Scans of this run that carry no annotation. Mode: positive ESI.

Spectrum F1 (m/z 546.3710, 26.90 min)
# mass/charge | Relative intensity
210.1458 | 0.020
227.2061 | 0.032
255.3170 | 0.033
275.1424 | 0.022
290.2341 | 0.021
360.3469 | 0.021
417.4033 | 0.020
433.5195 | 0.022
434.4076 | 0.072
455.4660 | 0.034
459.4170 | 0.205
462.4374 | 0.045
469.4278 | 0.021
470.4155 | 0.030
471.5267 | 0.025
473.5569 | 0.022
483.4527 | 0.036
486.4403 | 0.087
487.4245 | 0.093
488.5769 | 0.047
489.4973 | 0.041
490.4752 | 0.039
493.4523 | 0.021
500.6689 | 0.039
501.6503 | 0.023
503.7833 | 0.024
510.5972 | 0.073
511.4586 | 0.060
513.3878 | 0.030
514.4502 | 0.051
527.6461 | 0.233
528.5663 | 0.489
529.4388 | 1.000
530.5897 | 0.021
534.2913 | 0.023
537.3385 | 0.026

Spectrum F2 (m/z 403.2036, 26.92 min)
# mass/charge | Relative intensity
291.0842 | 0.050
329.1222 | 0.036
347.1560 | 1.000
384.3387 | 0.027
385.3595 | 0.115
386.2764 | 0.021

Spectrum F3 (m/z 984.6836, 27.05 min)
# mass/charge | Relative intensity
199.1591 | 0.200
227.2196 | 1.000
228.1113 | 0.042
243.2501 | 0.036
271.3078 | 0.029
331.2728 | 0.034
337.4150 | 0.034
353.4015 | 0.023
359.3226 | 0.060
371.4282 | 0.025
381.3392 | 0.021
459.3389 | 0.038
487.4976 | 0.031
503.4819 | 0.034
531.5295 | 0.034
741.5374 | 0.034
966.6373 | 0.108
967.7971 | 0.565
968.9065 | 0.023

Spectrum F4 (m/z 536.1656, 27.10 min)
# mass/charge | Relative intensity
104.1069 | 0.033
147.0655 | 0.032
149.0447 | 0.631
167.0552 | 0.198
221.0840 | 0.099
223.0632 | 0.082
225.0426 | 0.091
239.0943 | 0.066
281.0509 | 0.552
283.0293 | 0.024
299.0615 | 1.000
326.9651 | 0.064
341.0177 | 0.058
344.9759 | 0.354
355.0702 | 0.026
359.0284 | 0.132
415.0361 | 0.130

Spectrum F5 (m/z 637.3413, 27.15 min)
# mass/charge | Relative intensity
165.0311 | 0.137
229.0986 | 0.021
239.0829 | 0.023
241.0622 | 0.070
297.1251 | 0.123
337.0236 | 0.021
353.1876 | 0.973
393.0862 | 0.056
525.1587 | 0.069
525.2236 | 0.223
581.2848 | 0.894
637.3434 | 1.000

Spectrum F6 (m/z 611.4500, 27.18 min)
# mass/charge | Relative intensity
149.0447 | 0.141
150.0436 | 0.024
167.0552 | 0.051
199.1326 | 0.035
213.1479 | 0.042
221.0838 | 0.200
222.0843 | 0.102
239.0944 | 0.141
240.0952 | 0.071
281.0508 | 0.093
282.0514 | 0.073
285.0092 | 0.137
286.0093 | 0.099
299.0614 | 0.157
300.0620 | 0.131
309.2782 | 0.097
345.9757 | 0.025
355.0693 | 0.676
356.0698 | 1.000
400.9852 | 0.041
401.9842 | 0.079
415.0357 | 0.054
416.0364 | 0.117
418.9952 | 0.033
419.9947 | 0.055
490.0542 | 0.058

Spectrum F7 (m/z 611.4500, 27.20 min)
# mass/charge | Relative intensity
221.1405 | 0.025
281.0763 | 0.024
282.1386 | 0.021
355.1292 | 0.382
356.0982 | 0.547
357.0972 | 0.073
371.1631 | 0.021
372.2061 | 0.028
553.6277 | 0.026
578.1025 | 0.046
579.3615 | 0.025
587.0465 | 0.022
592.8909 | 0.025
593.7396 | 0.125
594.5524 | 1.000
595.5254 | 0.045

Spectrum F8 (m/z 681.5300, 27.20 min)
# mass/charge | Relative intensity
97.1012 | 0.035
102.0674 | 0.099
102.1277 | 0.044
111.1169 | 0.025
117.0908 | 0.089
124.0804 | 0.071
131.0702 | 0.041
133.0858 | 0.858
134.0890 | 0.027
146.0936 | 0.038
155.0987 | 0.066
175.0963 | 0.039
177.1118 | 0.322
184.0732 | 0.087
186.0773 | 0.022
199.1249 | 0.036
221.1378 | 0.097
265.1618 | 0.022
376.2600 | 0.044
510.3683 | 0.232
594.4252 | 1.000
681.5322 | 0.199

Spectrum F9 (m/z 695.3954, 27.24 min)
# mass/charge | Relative intensity
593.4376 | 0.041
594.5067 | 0.145
619.4202 | 0.025
635.5490 | 0.041
637.4218 | 1.000
638.5639 | 0.030
639.5131 | 0.030
676.7035 | 0.032
677.6912 | 0.094

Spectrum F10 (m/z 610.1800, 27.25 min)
# mass/charge | Relative intensity
149.0449 | 0.243
167.0553 | 0.068
199.1327 | 0.022
213.1486 | 0.025
221.0841 | 0.324
225.0426 | 0.037
239.0947 | 0.222
266.9988 | 0.057
281.0511 | 0.166
285.0096 | 0.499
299.0618 | 0.298
309.2790 | 0.051
310.2815 | 0.022
344.9766 | 0.077
355.0699 | 1.000
400.9846 | 0.151
415.0362 | 0.092
418.9952 | 0.113

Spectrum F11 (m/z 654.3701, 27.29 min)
# mass/charge | Relative intensity
297.3407 | 0.031
447.2675 | 0.021
448.3778 | 0.022
542.4659 | 0.030
582.4273 | 0.079
583.0958 | 0.042
594.5676 | 0.039
595.5209 | 0.127
596.5527 | 0.066
597.3593 | 0.236
598.3611 | 0.497
599.2884 | 0.021
622.4797 | 0.033
635.7910 | 0.026
637.3113 | 1.000
638.3821 | 0.031
645.7018 | 0.048

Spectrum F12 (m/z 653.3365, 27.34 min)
# mass/charge | Relative intensity
171.0712 | 0.027
199.1362 | 0.033
227.1875 | 0.065
353.2036 | 0.027
367.2149 | 0.060
385.1735 | 0.048
391.2189 | 0.029
447.2175 | 0.065
541.2681 | 0.039
581.9837 | 0.075
593.5331 | 0.033
594.5310 | 0.268
595.5684 | 0.119
597.3583 | 1.000
621.4821 | 0.072
634.6432 | 0.021
635.5046 | 0.066
636.5143 | 0.033

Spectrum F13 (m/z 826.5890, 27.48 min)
# mass/charge | Relative intensity
311.2988 | 0.326
809.0017 | 0.107
809.6895 | 1.000
810.3977 | 0.039

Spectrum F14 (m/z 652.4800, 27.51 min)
# mass/charge | Relative intensity
171.1378 | 1.000
199.1689 | 0.130
227.2004 | 0.978
309.2786 | 0.067
510.3688 | 0.033
594.4255 | 0.119
652.4760 | 0.039

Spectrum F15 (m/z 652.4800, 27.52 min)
# mass/charge | Relative intensity
171.0716 | 0.223
199.1215 | 0.057
227.1489 | 0.539
255.0363 | 0.025
309.3297 | 0.024
311.1821 | 0.025
337.2334 | 0.028
367.2266 | 0.066
385.3210 | 0.030
391.0935 | 0.023
447.1497 | 0.074
541.3063 | 0.032
594.5263 | 0.341
597.3433 | 1.000
620.6123 | 0.026
621.3721 | 0.070
634.5705 | 0.101
635.5214 | 0.148

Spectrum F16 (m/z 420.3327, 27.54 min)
# mass/charge | Relative intensity
229.2065 | 0.027
285.2661 | 0.315
308.2840 | 0.021
344.3657 | 0.025
346.3550 | 0.029
347.3036 | 0.073
360.3912 | 0.031
363.3797 | 0.025
364.3849 | 0.043
374.4407 | 0.027
384.3720 | 0.024
385.4083 | 0.044
401.6923 | 0.068
403.3411 | 1.000

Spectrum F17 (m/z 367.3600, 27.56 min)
# mass/charge | Relative intensity
95.1018 | 0.034
97.0671 | 0.020
111.1208 | 0.035
123.1338 | 0.114
125.0994 | 0.038
141.1309 | 0.021
151.1096 | 0.123
163.1360 | 0.020
165.1840 | 0.108
179.1943 | 0.054
191.1967 | 0.066
193.2386 | 0.051
205.2340 | 0.035
211.2513 | 0.029
219.2616 | 0.021
221.2282 | 0.034
223.2346 | 0.033
225.2857 | 0.048
235.2204 | 0.038
239.2370 | 0.042
255.2076 | 0.038
265.3116 | 0.045
279.2532 | 0.022
293.3635 | 0.039
307.3089 | 0.082
309.3600 | 0.062
311.3573 | 0.039
323.3835 | 0.073
331.3941 | 0.224
349.3562 | 1.000
350.3036 | 0.049

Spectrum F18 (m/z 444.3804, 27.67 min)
# mass/charge | Relative intensity
223.0974 | 0.178
224.1345 | 0.145
234.1304 | 0.034
248.2868 | 0.062
271.1912 | 0.039
285.1554 | 0.044
307.3307 | 0.040
311.3734 | 0.148
312.2952 | 0.052
314.3555 | 0.032
318.2172 | 0.408
324.2502 | 0.047
325.3277 | 0.080
332.2660 | 0.033
340.2454 | 0.040
345.3347 | 0.111
356.4315 | 0.033
368.2666 | 0.061
370.2340 | 0.032
381.4026 | 0.071
384.3267 | 0.220
385.3822 | 0.108
386.4424 | 0.147
387.3130 | 0.122
388.2664 | 0.803
389.2357 | 0.032
398.3816 | 0.070
399.3717 | 0.075
408.4238 | 0.068
409.3982 | 0.180
412.3165 | 0.109
415.3743 | 0.038
416.4078 | 0.091
425.4241 | 0.047
426.3982 | 1.000
427.3535 | 0.933

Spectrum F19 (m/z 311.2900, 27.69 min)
# mass/charge | Relative intensity
95.0787 | 0.048
109.0573 | 0.043
111.1498 | 0.056
123.1072 | 0.144
125.1006 | 0.051
137.1145 | 0.049
143.1411 | 0.119
149.1662 | 0.074
151.1725 | 0.099
153.1601 | 0.042
165.1630 | 0.041
167.1297 | 0.205
177.2058 | 0.036
181.2086 | 0.042
183.1001 | 0.028
185.1945 | 0.037
191.1559 | 0.094
195.1258 | 0.023
199.2215 | 0.023
205.2383 | 0.037
213.1493 | 0.038
223.1895 | 0.066
227.2887 | 0.060
237.1490 | 0.028
241.2281 | 0.060
249.2334 | 0.044
251.2123 | 0.053
253.2922 | 0.037
255.2726 | 0.042
265.2255 | 0.055
269.2836 | 0.076
275.2692 | 0.248
279.2612 | 0.088
293.2398 | 1.000
294.0761 | 0.033
311.2921 | 0.586

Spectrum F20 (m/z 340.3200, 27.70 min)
# mass/charge | Relative intensity
95.0854 | 0.031
97.1012 | 0.031
109.1010 | 0.041
123.1167 | 0.025
270.2787 | 0.035
295.2998 | 0.037
298.3100 | 1.000
312.3257 | 0.038
322.3100 | 0.064

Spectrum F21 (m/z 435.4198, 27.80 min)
# mass/charge | Relative intensity
109.1303 | 0.063
123.0858 | 0.046
137.0914 | 0.031
151.1510 | 0.132
165.1663 | 0.040
179.1301 | 0.036
191.1737 | 0.031
193.2126 | 0.055
207.2497 | 0.021
210.9198 | 0.022
233.2488 | 0.053
251.2092 | 0.023
275.2754 | 0.036
293.3456 | 0.037
307.3333 | 0.022
311.2725 | 0.026
321.0402 | 0.035
322.8804 | 0.079
324.9546 | 0.027
347.4041 | 0.028
375.2996 | 0.031
377.2520 | 0.039
378.3556 | 0.065
379.2759 | 0.063
389.4496 | 0.039
399.4025 | 0.092
403.4171 | 0.037
417.3918 | 1.000

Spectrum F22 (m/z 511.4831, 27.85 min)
# mass/charge | Relative intensity
199.2023 | 0.060
223.1474 | 0.042
225.2003 | 0.039
255.2500 | 0.115
293.3421 | 0.044
295.3680 | 0.041
323.3968 | 0.057
337.0374 | 0.045
338.8383 | 0.038
341.2170 | 0.047
353.3252 | 0.051
382.4617 | 0.040
384.3140 | 0.040
385.3787 | 0.096
391.3874 | 0.065
393.3627 | 0.046
409.2550 | 0.086
426.4148 | 0.039
427.4760 | 0.262
428.4818 | 0.040
435.2911 | 0.078
437.4444 | 0.040
451.4485 | 0.168
453.4204 | 0.159
455.3843 | 0.115
465.4807 | 0.107
466.8821 | 0.082
467.5509 | 0.070
469.6622 | 0.079
475.4502 | 0.107
476.3731 | 0.039
479.5240 | 0.200
483.4156 | 0.044
493.4552 | 1.000
494.4846 | 0.438
502.7811 | 0.071

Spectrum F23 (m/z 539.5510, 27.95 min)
# mass/charge | Relative intensity
270.2929 | 1.000
271.0309 | 0.024
282.1046 | 0.022
283.2037 | 0.023
284.1264 | 0.022
407.4249 | 0.026
408.4340 | 0.022
465.4922 | 0.020
479.4342 | 0.051
481.4836 | 0.036
501.5341 | 0.024
503.5910 | 0.058
504.6530 | 0.021
506.1535 | 0.126
507.3940 | 0.027
521.6834 | 0.273
522.3624 | 0.335

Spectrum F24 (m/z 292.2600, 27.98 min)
# mass/charge | Relative intensity
95.0856 | 0.008
109.1010 | 0.009
123.1166 | 0.015
124.1201 | 0.006
137.1322 | 0.008
151.1474 | 0.006
164.1068 | 0.005
165.1500 | 0.014
260.2400 | 0.008
274.1782 | 0.013
292.2607 | 1.000

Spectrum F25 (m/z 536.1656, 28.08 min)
# mass/charge | Relative intensity
104.1070 | 0.029
147.0655 | 0.021
149.0447 | 0.478
167.0552 | 0.148
221.0840 | 0.099
223.0633 | 0.100
225.0426 | 0.033
239.0944 | 0.069
281.0508 | 0.537
299.0615 | 1.000
326.9650 | 0.047
341.0173 | 0.078
344.9759 | 0.203
355.0703 | 0.027
359.0283 | 0.169
415.0361 | 0.443
503.1055 | 0.030

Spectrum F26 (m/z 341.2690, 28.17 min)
# mass/charge | Relative intensity
99.0389 | 0.023
109.1504 | 0.022
117.0876 | 0.132
118.1278 | 0.030
123.1408 | 0.028
229.2388 | 0.115
230.2017 | 0.142
281.2805 | 0.030
282.3102 | 0.206
283.2452 | 0.024
300.3691 | 0.166
306.3528 | 0.094
310.3113 | 0.039
324.3761 | 1.000
325.3751 | 0.076

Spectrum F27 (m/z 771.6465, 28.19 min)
# mass/charge | Relative intensity
263.2505 | 0.081
465.3964 | 0.105
475.3616 | 0.092
501.3914 | 0.081
565.3640 | 0.104
579.5708 | 0.080
628.9127 | 0.069
630.6599 | 0.069
641.1138 | 0.112
655.7170 | 0.080
658.4625 | 0.068
659.6096 | 0.188
673.7543 | 0.230
683.8070 | 0.089
684.7107 | 0.066
685.5271 | 0.098
695.4279 | 0.071
697.9332 | 0.110
699.7679 | 0.156
708.3147 | 0.082
709.6012 | 0.149
711.5411 | 0.211
712.5181 | 0.109
713.4333 | 0.116
718.6548 | 0.122
726.7145 | 0.080
727.7284 | 0.111
730.9530 | 0.070
735.5623 | 0.131
737.6536 | 0.088
739.6998 | 0.190
753.5559 | 1.000
754.6304 | 0.399
755.5234 | 0.095
757.3075 | 0.082
760.1179 | 0.305

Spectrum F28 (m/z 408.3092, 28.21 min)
# mass/charge | Relative intensity
123.1242 | 0.079
136.0314 | 0.092
149.1319 | 0.043
163.1537 | 0.052
165.1779 | 0.069
191.2299 | 0.059
220.2364 | 0.123
221.1399 | 0.382
222.2135 | 0.156
240.2924 | 0.039
249.1450 | 0.216
250.1839 | 0.408
251.2486 | 0.035
266.1646 | 0.311
268.1866 | 0.046
273.1560 | 0.063
294.1618 | 0.103
305.3368 | 0.038
331.2890 | 0.032
334.3863 | 0.081
335.3166 | 0.036
347.4254 | 0.039
349.3254 | 0.043
350.4293 | 0.060
351.3458 | 0.070
352.2383 | 0.058
361.3909 | 0.040
362.4200 | 0.438
363.4133 | 0.078
364.3733 | 0.047
372.4210 | 0.061
376.4445 | 0.321
380.4129 | 0.054
389.4561 | 0.346
390.3860 | 1.000
391.2960 | 0.227

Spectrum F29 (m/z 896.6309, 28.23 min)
# mass/charge | Relative intensity
199.1356 | 0.602
199.8209 | 0.020
227.2044 | 1.000
243.2202 | 0.022
271.2866 | 0.022
459.4350 | 0.049
487.4654 | 0.066
503.4204 | 0.030
531.4957 | 0.036
878.8668 | 0.063
879.7551 | 0.358

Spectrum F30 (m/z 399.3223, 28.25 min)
# mass/charge | Relative intensity
129.0374 | 0.085
138.1411 | 0.035
149.0471 | 0.092
185.1260 | 0.027
191.2205 | 0.028
199.0346 | 0.112
215.2191 | 0.049
233.2536 | 0.031
245.2045 | 0.047
255.1742 | 0.625
259.2446 | 0.035
267.1335 | 0.044
269.2498 | 0.031
273.2126 | 0.207
287.2636 | 0.100
297.2894 | 0.029
299.1385 | 1.000
311.3630 | 0.058
315.2784 | 0.049
325.3088 | 0.051
339.3956 | 0.080
341.3602 | 0.056
342.3622 | 0.038
343.2149 | 0.380
352.6545 | 0.041
353.2834 | 0.077
355.4301 | 0.032
357.3455 | 0.051
363.4368 | 0.063
364.4514 | 0.044
367.4401 | 0.063
368.3909 | 0.038
371.2826 | 0.155
380.7105 | 0.138
381.3811 | 0.545
382.4029 | 0.434

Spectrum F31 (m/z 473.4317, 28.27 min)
# mass/charge | Relative intensity
123.0442 | 0.034
205.1748 | 0.032
209.1347 | 0.044
225.1403 | 0.052
237.2039 | 0.042
244.2032 | 0.038
267.2188 | 0.039
287.0812 | 0.035
341.3392 | 0.035
347.2837 | 0.108
351.3252 | 0.070
361.2810 | 0.065
385.4569 | 0.040
389.4701 | 0.042
399.4289 | 0.034
400.4049 | 0.048
401.4290 | 0.051
411.4478 | 0.033
413.3026 | 0.126
414.4593 | 0.045
415.3999 | 0.100
416.3271 | 0.038
417.3261 | 0.579
418.3017 | 0.076
427.4853 | 0.091
428.4652 | 0.033
429.4581 | 0.055
431.3845 | 0.044
437.4801 | 0.053
441.4588 | 0.081
442.4549 | 0.032
443.5110 | 0.042
445.4778 | 0.056
454.4624 | 0.037
455.4439 | 1.000
456.3998 | 0.368

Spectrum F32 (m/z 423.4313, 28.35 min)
# mass/charge | Relative intensity
123.1402 | 0.033
140.1082 | 0.789
301.3244 | 0.034
311.2968 | 0.026
335.3225 | 0.023
349.3718 | 0.136
363.3650 | 0.061
365.3283 | 0.027
367.2431 | 0.175
377.4050 | 0.134
387.4410 | 0.095
391.4426 | 0.047
395.4122 | 0.028
405.3810 | 1.000
406.4349 | 0.139

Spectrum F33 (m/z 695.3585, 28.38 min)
# mass/charge | Relative intensity
99.0445 | 0.035
102.1278 | 0.345
111.0438 | 0.041
173.0827 | 0.049
184.0724 | 0.118
257.3053 | 0.032
311.2433 | 0.030
311.2527 | 0.032
311.2940 | 1.000
312.2975 | 0.753
369.1814 | 0.097
372.2280 | 0.040
467.9031 | 0.034
468.3983 | 0.038
481.2495 | 0.253
499.2593 | 0.300
537.3116 | 0.414
555.3228 | 0.491
582.4230 | 0.040
583.3172 | 0.173
593.3759 | 0.271
611.3865 | 0.244
635.5354 | 0.042
639.3832 | 0.413
695.3535 | 0.057

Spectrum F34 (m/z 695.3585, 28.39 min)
# mass/charge | Relative intensity
311.3326 | 0.374
312.2901 | 0.167
433.5174 | 0.030
481.3404 | 0.059
483.4780 | 0.030
487.4916 | 0.031
505.5019 | 0.047
537.4308 | 0.150
563.5760 | 0.037
565.6166 | 0.029
583.4714 | 0.074
593.4789 | 0.490
594.4480 | 0.042
597.6202 | 0.056
601.4531 | 0.036
607.6227 | 0.039
608.6191 | 0.124
611.5601 | 0.042
619.5363 | 0.058
621.5338 | 0.090
635.0571 | 0.055
635.6688 | 0.112
636.9308 | 0.055
637.6136 | 0.068
639.4464 | 1.000
640.4327 | 0.045
648.2974 | 0.029
651.5117 | 0.051
658.5503 | 0.042
659.7069 | 0.060
660.8659 | 0.041
663.6373 | 0.041
676.6121 | 0.206
677.6112 | 0.706
678.5976 | 0.953
679.6368 | 0.033

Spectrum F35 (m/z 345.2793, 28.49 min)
# mass/charge | Relative intensity
173.1107 | 0.040
201.0931 | 1.000
215.1151 | 0.021
219.0930 | 0.101
229.1744 | 0.022
243.2480 | 0.022
261.2467 | 0.021
271.2447 | 0.020
289.1810 | 0.026
327.2890 | 0.148

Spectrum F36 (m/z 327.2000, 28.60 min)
# mass/charge | Relative intensity
97.1038 | 0.009
133.1368 | 0.017
137.0778 | 0.022
175.0245 | 0.009
177.0815 | 0.014
183.1263 | 0.014
197.1830 | 0.010
201.0708 | 0.009
215.0052 | 0.091
221.1341 | 0.012
239.2717 | 0.024
243.2116 | 0.013
247.2692 | 0.011
249.1522 | 0.030
251.0089 | 0.084
253.1536 | 0.015
257.2237 | 0.016
265.3334 | 0.028
267.2232 | 0.020
269.3273 | 0.073
271.2970 | 0.049
281.2803 | 0.017
282.3242 | 0.009
283.2453 | 0.011
299.3603 | 0.019
309.2853 | 0.430
310.3203 | 0.058
327.2017 | 1.000

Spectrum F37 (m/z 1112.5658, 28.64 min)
# mass/charge | Relative intensity
309.3166 | 1.000
311.3402 | 0.096
353.4204 | 0.160
417.3922 | 0.136
423.3605 | 0.093
445.4232 | 0.122
483.5907 | 0.089
485.4304 | 0.147
501.3029 | 0.125
517.4258 | 0.088
529.4672 | 0.185
586.3806 | 0.130
600.4382 | 0.101
604.9180 | 0.119
607.4673 | 0.126
613.6321 | 0.301
625.4925 | 0.223
669.5176 | 0.097
736.8632 | 0.104
781.0658 | 0.114
807.7013 | 0.149
884.7773 | 0.133
890.6355 | 0.086
916.9028 | 0.097
931.8527 | 0.113
970.0745 | 0.108
985.2026 | 0.228
1012.8887 | 0.097
1027.8276 | 0.175
1049.0635 | 0.136
1055.0157 | 0.148
1064.3190 | 0.194
1076.7853 | 0.278
1081.1208 | 0.334
1094.3171 | 0.155
1095.9534 | 0.732

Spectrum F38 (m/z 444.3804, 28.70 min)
# mass/charge | Relative intensity
123.1622 | 0.023
151.1587 | 0.031
196.1705 | 0.022
205.2420 | 0.053
206.2503 | 0.031
223.2395 | 0.230
224.1574 | 0.183
248.2975 | 0.063
253.1802 | 0.024
285.2720 | 0.028
287.3092 | 0.021
300.3549 | 0.360
304.3680 | 0.021
310.2772 | 0.022
315.7040 | 0.025
318.2744 | 0.039
325.3742 | 0.039
351.3608 | 0.022
355.4131 | 0.041
366.6534 | 0.039
367.3293 | 0.024
370.3918 | 0.048
381.3184 | 0.055
384.2298 | 0.048
386.4218 | 0.066
387.3841 | 0.045
388.4024 | 0.192
389.2993 | 0.025
398.3417 | 0.020
399.3778 | 0.063
400.3900 | 0.052
409.3416 | 0.066
415.4471 | 0.023
416.4406 | 0.053
426.4386 | 1.000
427.3772 | 0.500

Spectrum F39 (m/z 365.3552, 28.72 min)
# mass/charge | Relative intensity
170.1540 | 0.023
184.1750 | 0.069
212.2230 | 0.165
226.2388 | 0.242
240.2384 | 0.236
254.2782 | 0.285
268.3015 | 0.347
282.3146 | 0.341
296.3204 | 0.333
310.3449 | 0.253
348.4052 | 1.000
349.2987 | 0.049

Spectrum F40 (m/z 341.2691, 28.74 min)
# mass/charge | Relative intensity
111.1182 | 0.034
117.0217 | 0.026
125.1348 | 0.025
137.0969 | 0.025
209.1948 | 0.051
211.2238 | 0.023
215.1758 | 0.022
228.2661 | 0.026
229.1897 | 0.064
239.2802 | 0.024
243.2396 | 0.027
249.2485 | 0.040
253.1927 | 0.022
257.1841 | 0.038
267.2783 | 0.464
268.2843 | 0.029
281.3099 | 0.078
282.3371 | 0.066
283.2136 | 0.036
285.3067 | 0.103
295.2900 | 0.035
299.2570 | 0.056
305.3680 | 0.097
309.2504 | 0.122
313.3317 | 0.084
323.3020 | 1.000
324.2574 | 0.070
341.2725 | 0.379

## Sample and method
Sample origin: Homo sapiens
Instrument: LTQ Orbitrap Velos
Study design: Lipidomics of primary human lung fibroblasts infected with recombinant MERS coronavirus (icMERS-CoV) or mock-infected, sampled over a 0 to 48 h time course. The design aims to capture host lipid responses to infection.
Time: 24 h
Material: primary lung fibroblasts
Method: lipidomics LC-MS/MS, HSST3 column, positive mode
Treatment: mock infection (control)
Title: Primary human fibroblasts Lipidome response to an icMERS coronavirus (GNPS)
